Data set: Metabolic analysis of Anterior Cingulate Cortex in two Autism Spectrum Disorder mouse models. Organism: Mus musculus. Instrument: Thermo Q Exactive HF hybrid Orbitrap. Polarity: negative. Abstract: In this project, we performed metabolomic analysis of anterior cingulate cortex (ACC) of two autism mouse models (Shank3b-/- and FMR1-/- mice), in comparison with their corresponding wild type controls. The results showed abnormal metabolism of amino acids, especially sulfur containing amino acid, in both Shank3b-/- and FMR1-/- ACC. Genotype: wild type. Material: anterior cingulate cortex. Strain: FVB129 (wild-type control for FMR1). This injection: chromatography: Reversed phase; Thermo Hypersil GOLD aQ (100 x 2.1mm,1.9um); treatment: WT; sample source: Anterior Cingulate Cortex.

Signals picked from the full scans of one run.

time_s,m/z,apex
896,751.5707,4.0e5
897,627.4146,8.2e5
897,727.4510,8.1e5
897,542.4665,7.9e5
897,252.4010,6.5e5
897,946.4942,3.7e5
897,149.0098,3.4e5
897,662.3666,3.0e5
897,650.4751,1.0e6
897,580.5324,1.0e6
897,375.2736,9.0e5
897,433.1926,7.9e5
897,930.4995,7.2e5
897,205.0872,6.6e5
897,384.3131,6.4e5
897,165.0411,5.5e5
897,1012.7952,5.3e5
897,105.0175,4.6e5
897,190.0752,4.3e5
897,398.2291,4.0e5
897,605.4638,3.7e5
897,147.8633,3.4e5
897,648.3889,3.4e5
897,433.2591,3.0e5
898,365.2370,7.4e5
898,223.0287,6.9e5
898,349.2240,6.4e5
898,1062.8107,5.5e5
898,307.0427,5.2e5
898,351.2212,4.3e5
898,179.1082,3.8e5
898,576.3317,3.5e5
898,808.4262,3.5e5
898,928.4826,7.0e5
898,634.3736,6.2e5
899,682.3588,7.2e5
899,486.2921,4.4e5
899,776.4002,3.7e5
899,443.2808,9.6e5
899,442.2846,7.4e5
899,444.2817,6.2e5
899,530.2996,4.2e5
899,176.0203,3.8e5
899,531.2961,3.3e5
899,487.2891,3.2e5
900,293.2494,8.6e5
900,401.3086,8.2e5
900,531.2313,8.2e5
900,435.1341,8.1e5
900,153.0159,7.4e5
900,260.0460,5.9e5
900,177.0166,5.5e5
900,216.0386,4.9e5
900,445.2769,4.2e5
900,204.9429,4.1e5
900,559.4721,4.0e5
900,479.1411,3.6e5
900,195.0271,3.6e5
900,161.9360,3.4e5
900,244.9549,3.2e5
900,275.0576,3.0e5
900,699.3648,2.6e5
901,306.0460,7.1e5
901,152.0196,5.1e5
901,233.0439,4.9e5
901,133.0096,4.6e5
901,194.0308,4.3e5
901,340.2868,3.8e5
901,415.3076,3.7e5
901,132.0134,3.5e5
901,115.8985,3.2e5
901,114.9344,2.9e5
901,141.9290,2.6e5
901,549.4022,1.7e5
902,232.0475,6.4e5
902,611.5264,5.5e5
902,204.0908,4.5e5
902,101.9341,3.5e5
902,151.0202,3.3e5
902,197.0228,3.1e5
902,417.2422,2.8e5
902,502.2940,2.8e5
902,700.4203,2.4e5
903,234.0425,4.5e5
903,757.3332,4.0e5
904,115.9443,2.3e5
904,414.2693,8.8e5
904,401.2895,7.7e5
904,901.6799,7.2e5
904,264.0343,6.3e5
904,754.4679,5.8e5
904,753.4660,5.4e5
904,664.3486,4.8e5
904,606.3785,3.5e5
905,279.8325,7.1e5
905,679.4459,6.9e5
905,282.6755,6.6e5
905,914.5050,6.5e5
905,191.0715,5.7e5
905,631.4803,5.7e5
905,381.1601,3.7e5
905,485.2252,3.6e5
906,794.5722,8.7e5
906,391.2528,7.8e5
906,459.2082,7.2e5
906,349.2367,5.1e5
906,385.2813,5.1e5
906,868.4991,4.0e5
906,913.4930,3.2e5
906,415.3077,8.2e5
906,680.4454,8.1e5
906,785.4098,6.1e5
906,1038.8084,3.4e5
907,613.5212,8.8e5
907,409.2457,7.6e5
907,635.5038,6.4e5
907,715.3685,6.0e5
907,672.3893,4.0e5
907,658.3730,2.5e5
907,648.3899,2.4e5
907,870.5153,4.0e5
907,852.5037,3.4e5
908,610.3745,7.5e5
908,436.2931,6.3e5
908,650.3688,4.1e5
908,346.2476,3.3e5
908,774.5460,2.7e5
909,652.3849,7.1e5
909,431.1904,6.4e5
909,912.4900,4.1e5
909,376.2360,2.5e5
909,724.5309,2.4e5
909,348.2465,2.4e5
909,230.9392,2.0e5
909,905.5610,1.5e5
910,594.3429,9.7e5
910,159.9396,9.1e5
910,506.3263,8.4e5
910,431.1551,5.1e5
910,654.3637,3.6e5
910,446.2410,3.2e5
910,141.9290,2.8e5
910,697.2663,2.6e5
910,670.4575,2.4e5
910,630.3038,2.4e5
910,149.8309,2.2e5
910,622.3376,1.6e5
910,459.2951,1.2e5
911,390.2693,5.1e5
911,666.4004,4.8e5
911,203.9464,2.5e5
911,430.1588,2.5e5
911,418.2474,2.5e5
911,463.2525,2.2e5
911,702.3646,2.2e5
911,435.1342,1.9e5
911,568.2689,1.8e5
911,280.2372,1.4e5
911,502.2928,1.3e5
911,528.3106,1.3e5
911,320.0614,1.1e5
912,444.2440,9.0e5
912,680.4164,4.7e5
912,620.3942,3.8e5
912,375.2366,3.7e5
912,307.0426,3.5e5
912,904.5589,3.3e5
912,622.3738,2.8e5
912,606.3429,2.7e5
912,638.3678,2.0e5
912,690.3641,1.7e5
912,217.8544,1.5e5
912,486.2582,1.4e5
912,864.5742,1.2e5
912,762.4212,1.2e5
912,903.9675,1.2e5
913,592.3636,7.3e5
913,511.3055,5.8e5
913,606.3794,5.4e5
913,487.2546,4.2e5
913,419.2445,3.4e5
913,299.2596,3.2e5
913,671.4547,2.8e5
913,567.4757,2.4e5
913,754.4539,2.0e5
913,616.3636,2.0e5
913,462.2552,2.0e5
913,578.3478,2.0e5
913,723.3745,1.9e5
913,115.9230,1.8e5
913,768.4697,1.8e5
913,319.2649,1.7e5
913,1063.0295,1.7e5
913,581.2189,1.7e5
913,304.0531,1.7e5
913,870.6264,1.6e5
913,341.1466,1.6e5
913,135.8952,1.5e5
913,269.2324,1.4e5
913,118.9273,1.2e5
913,459.2558,1.2e5
913,417.2512,1.2e5
913,930.5747,1.2e5
913,203.0352,1.1e5
913,461.2580,1.1e5
913,391.2894,1.1e5
914,488.2511,6.7e5
914,641.2407,6.7e5
914,387.1480,6.2e5
914,676.3843,4.4e5
914,546.2837,4.1e5
914,692.4160,4.1e5
914,725.3906,3.8e5
914,420.2434,3.3e5
914,421.2396,2.9e5
914,819.5971,2.8e5
914,640.2428,2.7e5
914,433.3336,2.7e5
914,244.9549,2.5e5
914,277.0509,2.4e5
914,114.9345,2.1e5
914,379.2288,1.9e5
914,152.9963,1.8e5
914,447.2362,1.8e5
914,602.3493,1.8e5
914,532.2579,1.7e5
914,844.6044,1.7e5
914,669.4608,1.7e5
914,378.2328,1.6e5
914,131.0757,1.6e5
914,386.1513,1.5e5
914,947.5151,1.5e5
914,531.2621,1.3e5
914,834.5842,1.3e5
914,694.4310,1.3e5
914,288.0350,1.1e5
914,756.5928,1.0e5
914,162.9324,9.9e4
915,445.2404,8.0e5
915,489.2475,5.4e5
915,136.8921,4.5e5
915,650.3332,3.6e5
915,287.2224,2.7e5
915,682.3955,2.6e5
915,407.1903,1.8e5
915,229.9428,1.7e5
915,301.2380,1.7e5
915,218.9586,1.7e5
915,458.2599,1.7e5
915,333.2265,1.6e5
915,521.2900,1.6e5
915,721.5053,1.5e5
915,533.2554,1.4e5
915,423.2358,1.1e5
915,390.2531,1.1e5
915,308.0413,1.0e5
916,736.4070,8.6e5
916,546.3212,7.3e5
916,204.9427,4.9e5
916,374.2399,2.7e5
916,464.2506,2.3e5
916,465.2472,1.9e5
916,413.2900,1.6e5
916,238.0379,1.4e5
916,252.9291,1.2e5
916,645.4582,1.2e5
916,868.6049,1.0e5
916,842.4838,1.0e5
917,744.5575,9.0e5
917,878.5008,4.2e5
917,239.2387,2.5e5
917,165.0414,2.3e5
917,373.2967,2.0e5
917,149.0099,2.0e5
917,965.5258,1.8e5
917,846.5158,1.3e5
917,897.4974,1.3e5
917,313.0792,1.2e5
918,634.3383,9.3e5
918,620.3589,4.7e5
918,660.3542,3.0e5
918,560.3369,1.9e5
918,409.3707,1.6e5
918,794.4892,1.2e5
918,662.4052,1.2e5
918,558.3361,1.1e5
918,581.3674,1.0e5
919,508.3422,6.7e5
919,598.3744,6.5e5
919,630.3795,4.2e5
919,305.0496,4.0e5
919,161.9361,3.8e5
919,568.3634,3.7e5
919,200.8593,3.1e5
919,804.5781,2.8e5
919,632.3943,2.3e5
919,708.4471,1.9e5
919,275.0580,1.8e5
919,706.4311,1.3e5
919,463.2845,1.2e5
919,710.5601,1.1e5
919,590.3481,3.9e5
919,415.3229,1.6e5
919,119.9248,1.0e5
919,642.3778,1.0e5
920,550.3163,1.1e5
920,129.0926,9.5e4
921,497.3167,1.0e6
921,342.2480,8.2e5
921,634.3738,1.9e5
921,718.4316,1.1e5
921,163.8408,1.0e5
922,541.3431,4.5e5
922,115.9240,1.9e5
922,677.3875,1.2e5
923,399.3124,1.0e6
923,265.2541,9.3e5
923,674.3691,4.8e5
923,576.3688,1.4e5
924,585.3688,2.5e5
924,896.4947,2.3e5
924,763.4070,1.4e5
924,644.3950,1.4e5
924,629.3919,1.3e5
924,363.2397,1.3e5
925,485.2739,4.0e5
925,608.3961,3.9e5
925,564.3321,3.3e5
925,854.5213,3.0e5
925,732.4470,2.0e5
925,696.4892,2.0e5
925,586.3768,1.8e5
925,529.2812,1.8e5
925,585.1988,1.8e5
925,746.3728,1.7e5
925,323.1887,1.6e5
925,912.6157,1.6e5
925,936.5783,1.5e5
925,521.3606,1.2e5
925,595.4102,1.2e5
925,903.4888,1.1e5
926,757.3348,6.8e5
926,367.3589,4.7e5
926,115.9431,2.0e5
926,610.5419,1.8e5
926,423.2615,1.6e5
926,383.2103,1.6e5
926,604.3636,1.6e5
926,587.3760,1.3e5
926,679.4083,1.3e5
926,611.4279,1.3e5
926,437.2392,1.2e5
926,151.8571,1.2e5
926,586.2005,1.2e5
926,759.3891,1.2e5
926,610.4009,1.1e5
926,489.3772,1.1e5
926,688.3779,1.1e5
926,201.9579,1.0e5
927,600.5134,1.7e5
927,115.9445,1.6e5
927,439.2375,1.5e5
927,215.0053,1.5e5
927,473.2070,1.4e5
927,661.3915,1.1e5
927,635.4574,1.0e5
928,284.1856,5.5e5
928,429.3399,5.1e5
928,401.3083,3.8e5
928,379.2154,3.8e5
928,594.4126,3.0e5
928,665.3948,2.9e5
928,1096.7897,2.1e5
928,183.0304,1.8e5
928,415.3243,1.7e5
928,654.4146,1.5e5
928,963.5089,1.4e5
928,854.5947,1.3e5
928,250.1452,1.1e5
928,193.0157,1.1e5
928,124.0119,1.1e5
929,909.6553,9.2e5
929,677.5052,8.4e5
929,284.3585,6.5e5
929,403.3053,6.5e5
929,344.2861,4.8e5
929,890.4662,3.8e5
929,848.8094,3.7e5
929,284.7150,3.5e5
929,394.2341,3.3e5
929,571.4952,3.1e5
929,281.8241,3.0e5
929,457.2278,2.9e5
929,776.4376,2.9e5
929,471.3122,2.8e5
929,605.4647,2.7e5
929,686.3538,2.5e5
929,461.2236,2.4e5
929,483.2232,2.1e5
929,451.2547,2.1e5
